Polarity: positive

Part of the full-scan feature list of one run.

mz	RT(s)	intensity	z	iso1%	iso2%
135.099	177	5.8e1	-	-	-
314.179	178	4.1e1	-	-	-
359.227	178	1.0e1	-	-	-
451.130	179	1.2e1	-	-	-
159.962	184	1.0e1	-	-	-
130.964	184	4.7e1	-	-	-
431.243	184	1.1e1	-	-	-
143.955	184	1.1e1	-	-	-
112.014	184	1.0e1	-	-	-
113.962	185	5.7e1	-	-	-
253.117	186	3.7e1	-	-	-
111.017	187	2.6e1	-	-	-
218.113	187	1.8e1	-	-	-
145.926	188	1.4e1	-	-	-
135.103	188	1.4e1	-	-	-
157.084	188	5.0e1	-	-	-
229.156	189	6.2e1	-	-	-
111.977	189	1.0e1	-	-	-
466.079	190	3.2e1	-	-	-
115.967	190	1.6e1	-	-	-
130.968	192	3.8e1	-	-	-
146.057	192	5.7e1	-	-	-
221.084	192	1.4e1	-	-	-
192.060	193	2.5e1	-	-	-
128.949	193	4.2e1	-	-	-
190.078	193	1.9e1	-	-	-
411.084	194	5.4e1	-	-	-
484.041	194	4.3e1	-	-	-
165.057	194	2.6e1	-	-	-
143.962	196	1.1e1	-	-	-
111.015	197	2.0e1	-	-	-
141.959	198	3.5e1	-	-	-
145.927	199	1.6e1	-	-	-
169.047	199	1.2e1	-	-	-
130.963	200	5.0e1	-	-	-
383.094	200	1.4e1	-	-	-
112.011	201	1.2e1	-	-	-
209.153	201	6.7e1	-	-	-
574.246	201	1.7e1	-	-	-
195.062	202	4.1e1	-	-	-
